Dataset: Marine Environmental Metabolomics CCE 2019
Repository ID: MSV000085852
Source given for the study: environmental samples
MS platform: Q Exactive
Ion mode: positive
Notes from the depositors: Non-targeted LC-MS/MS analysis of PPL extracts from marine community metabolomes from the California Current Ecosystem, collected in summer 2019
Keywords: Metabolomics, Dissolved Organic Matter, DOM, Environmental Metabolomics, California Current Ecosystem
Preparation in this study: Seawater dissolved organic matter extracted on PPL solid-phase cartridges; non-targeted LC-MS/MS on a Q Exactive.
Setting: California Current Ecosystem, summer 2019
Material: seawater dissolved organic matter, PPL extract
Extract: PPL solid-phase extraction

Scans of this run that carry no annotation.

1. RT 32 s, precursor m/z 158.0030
78.9977 (22), 97.0081 (60), 106.9924 (89), 125.0028 (100)

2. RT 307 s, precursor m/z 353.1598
157.1014 (47), 187.1118 (47), 215.1067 (53), 229.1220 (65), 243.1380 (50), 247.1327 (61), 271.1335 (62), 275.1288 (57), 289.1444 (90), 307.1551 (47), 317.1391 (81), 321.1430 (52), 335.1510 (100), 336.1469 (67)

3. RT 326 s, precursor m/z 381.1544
164.0707 (83), 215.1066 (66), 229.1217 (61), 243.1017 (50), 257.1175 (74), 271.1335 (57), 285.1130 (54), 299.1287 (51), 303.1239 (71), 317.1390 (70), 349.1365 (80), 363.1426 (100), 364.1407 (53), 381.1587 (98)

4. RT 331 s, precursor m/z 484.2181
325.1442 (44), 343.1552 (39), 353.1386 (38), 371.1513 (53), 385.1654 (64), 389.1167 (43), 389.1656 (41), 403.1379 (47), 403.1823 (72), 417.1611 (46), 431.1726 (89), 449.1360 (38), 449.1888 (100), 467.2029 (39)

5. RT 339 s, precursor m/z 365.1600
171.1168 (40), 227.1075 (41), 241.1221 (54), 245.1169 (40), 255.1387 (43), 259.1330 (40), 283.1332 (42), 287.1294 (53), 301.1442 (70), 305.1411 (42), 319.1557 (50), 329.1394 (52), 347.1507 (89), 365.1634 (100)

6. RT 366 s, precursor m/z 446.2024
273.1128 (64), 287.1285 (50), 291.1231 (58), 305.1389 (59), 319.1180 (69), 333.1339 (92), 351.1447 (94), 361.1284 (67), 365.1606 (52), 379.1390 (100), 393.1523 (72), 397.1513 (61), 411.1668 (96), 446.1973 (84)

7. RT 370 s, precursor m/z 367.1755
157.1014 (67), 187.1120 (65), 201.0909 (68), 215.1075 (66), 229.1224 (89), 243.1383 (84), 271.1331 (64), 289.1077 (65), 289.1439 (89), 303.1593 (83), 331.1542 (83), 332.1878 (62), 349.1658 (100), 350.1659 (82)

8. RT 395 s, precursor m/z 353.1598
145.1013 (54), 173.0962 (61), 187.1120 (67), 215.1069 (78), 229.1224 (68), 235.0905 (56), 257.1175 (62), 261.1118 (51), 275.1270 (100), 289.1437 (58), 317.1355 (75), 335.1472 (92), 336.1505 (61), 353.1577 (63)

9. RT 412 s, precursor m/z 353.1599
173.0963 (24), 187.1123 (29), 201.0912 (22), 215.1069 (33), 229.1228 (30), 243.1018 (23), 257.1168 (21), 261.1123 (22), 275.1278 (34), 289.1432 (20), 293.1384 (22), 321.1330 (22), 335.1481 (23), 353.1574 (100)

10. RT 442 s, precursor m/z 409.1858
211.1127 (49), 225.1279 (49), 229.1223 (53), 243.1387 (49), 253.1228 (57), 271.1336 (76), 274.1885 (63), 285.1494 (53), 299.1288 (51), 313.1441 (67), 317.1393 (48), 331.1550 (69), 348.2254 (100), 359.1497 (64)

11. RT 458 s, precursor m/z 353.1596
109.0653 (64), 173.0965 (76), 187.1120 (72), 201.0913 (66), 215.1068 (85), 219.1018 (57), 229.1226 (57), 233.1168 (76), 243.1015 (70), 247.1323 (58), 261.1122 (76), 275.1281 (81), 321.1340 (100), 353.1554 (55)

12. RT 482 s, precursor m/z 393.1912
157.1014 (40), 199.1124 (45), 227.1076 (46), 227.1429 (42), 241.1224 (54), 255.1384 (55), 269.1521 (46), 297.1490 (59), 301.1438 (53), 315.1595 (61), 343.1548 (55), 361.1665 (51), 375.1804 (60), 393.1950 (100)

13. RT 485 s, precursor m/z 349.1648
151.0755 (41), 159.1170 (38), 171.1169 (42), 215.1067 (43), 229.1224 (60), 243.1382 (51), 257.1171 (42), 271.1332 (58), 289.1439 (44), 313.1804 (41), 317.1387 (46), 331.1537 (49), 331.1905 (58), 349.1638 (100)

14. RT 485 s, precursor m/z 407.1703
109.0654 (69), 119.0860 (77), 133.1014 (67), 171.1168 (66), 227.1076 (66), 241.1228 (93), 255.1378 (65), 269.1197 (68), 283.1699 (69), 297.1122 (68), 311.1645 (75), 329.1382 (75), 329.1755 (66), 389.1967 (100)

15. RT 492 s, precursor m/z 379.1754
145.1014 (49), 157.1013 (58), 199.1125 (51), 213.1270 (48), 227.1067 (65), 241.1225 (81), 269.1175 (48), 287.1282 (60), 301.1439 (73), 315.1593 (52), 319.1548 (60), 347.1490 (62), 361.2038 (49), 379.1740 (100)

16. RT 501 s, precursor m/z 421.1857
95.0860 (30), 105.0703 (27), 107.0860 (28), 109.0653 (28), 119.0859 (34), 145.1012 (27), 157.1017 (32), 241.1225 (30), 255.1385 (31), 283.1339 (31), 311.1285 (28), 329.1391 (28), 389.1565 (31), 421.1815 (100)

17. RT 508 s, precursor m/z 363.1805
119.0859 (39), 171.1172 (40), 197.1328 (41), 225.1278 (50), 229.1222 (40), 243.1387 (53), 257.1543 (51), 271.1333 (41), 285.1489 (66), 299.1646 (41), 303.1598 (57), 331.1546 (60), 345.1696 (71), 363.1796 (100)

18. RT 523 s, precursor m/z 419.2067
93.0705 (82), 107.0860 (97), 109.0653 (95), 119.0857 (94), 133.1013 (87), 135.0803 (91), 157.1012 (78), 159.0804 (85), 173.0961 (81), 211.1126 (79), 327.1593 (81), 341.1754 (91), 369.1704 (85), 401.1913 (100)

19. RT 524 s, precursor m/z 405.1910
93.0704 (19), 107.0864 (23), 119.0855 (25), 135.0807 (20), 157.1018 (18), 171.1165 (20), 225.1282 (23), 285.1487 (19), 313.1435 (28), 324.1523 (32), 327.1589 (25), 345.1701 (21), 387.1740 (22), 405.1896 (100)

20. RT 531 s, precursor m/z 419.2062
93.0707 (29), 95.0861 (29), 107.0860 (25), 119.0861 (41), 135.0804 (31), 145.1015 (26), 171.1171 (26), 173.0961 (28), 173.1329 (25), 281.1544 (31), 299.1646 (25), 341.1753 (34), 401.1953 (28), 419.2119 (100)

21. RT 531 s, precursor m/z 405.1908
107.0860 (29), 119.0862 (22), 157.1012 (23), 161.0963 (22), 229.1223 (23), 243.1386 (22), 267.1384 (24), 271.1328 (21), 327.1587 (32), 327.1961 (21), 345.1698 (28), 355.1530 (21), 373.1644 (28), 405.1887 (100)

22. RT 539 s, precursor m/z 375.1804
119.0859 (27), 133.1014 (27), 157.1011 (27), 241.1238 (25), 255.1387 (26), 269.1539 (32), 283.1335 (26), 283.1652 (27), 297.1490 (40), 301.9005 (39), 315.1595 (37), 343.1542 (41), 357.1678 (28), 375.1789 (100)

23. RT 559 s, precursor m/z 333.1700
98.9847 (59), 157.1011 (47), 171.1171 (50), 185.1326 (42), 213.1278 (51), 227.1073 (43), 241.1221 (49), 255.1377 (57), 273.1487 (69), 287.2010 (53), 301.1437 (51), 315.1594 (43), 315.1961 (68), 333.1690 (100)

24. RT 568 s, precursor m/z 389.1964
95.0863 (25), 107.0859 (28), 119.0862 (29), 135.0810 (26), 145.1015 (31), 157.1012 (28), 255.1387 (26), 283.1697 (25), 297.1483 (36), 311.1644 (38), 329.1755 (31), 357.1702 (41), 371.1864 (28), 389.1947 (100)

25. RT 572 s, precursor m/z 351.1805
83.0498 (96), 107.0860 (75), 119.0861 (70), 149.0963 (67), 167.0707 (77), 213.1275 (76), 219.1014 (75), 231.1379 (70), 241.1231 (68), 251.1271 (100), 259.1331 (73), 273.1494 (87), 301.1440 (93), 319.1544 (94)

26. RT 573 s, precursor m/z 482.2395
81.0705 (14), 93.0705 (14), 95.0859 (14), 107.0859 (19), 109.0652 (13), 119.0858 (13), 121.1014 (15), 135.0804 (16), 355.1907 (16), 387.1740 (13), 433.1782 (22), 444.2653 (27), 446.2662 (35), 482.2422 (100)

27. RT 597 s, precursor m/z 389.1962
95.0862 (52), 119.0860 (59), 121.1015 (49), 135.0806 (45), 145.1016 (56), 157.1013 (48), 159.1170 (47), 251.1444 (51), 269.1541 (51), 297.1493 (82), 311.1646 (58), 329.1749 (62), 357.1696 (70), 389.1950 (100)

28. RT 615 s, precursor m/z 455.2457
81.0706 (35), 93.0706 (34), 95.0498 (32), 95.0861 (34), 105.0705 (30), 107.0860 (40), 109.1017 (43), 119.0859 (38), 121.1019 (30), 133.1015 (33), 145.1014 (32), 157.1014 (29), 159.1176 (29), 455.2434 (100)

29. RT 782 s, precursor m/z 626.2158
91.0580 (71), 223.0639 (40), 225.0430 (43), 227.0223 (10), 268.9786 (16), 281.0508 (12), 285.0099 (58), 299.0618 (75), 303.0207 (10), 355.0703 (100), 359.0285 (36), 371.1015 (25), 373.0809 (14), 429.0881 (15)

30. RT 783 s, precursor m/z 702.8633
90.9772 (23), 93.0706 (5), 95.0865 (4), 97.9781 (3), 158.9646 (25), 205.8316 (3), 226.9518 (100), 294.9398 (6), 362.9259 (19), 426.4930 (3), 430.9124 (4), 553.8760 (4), 561.4891 (18), 562.4898 (4)
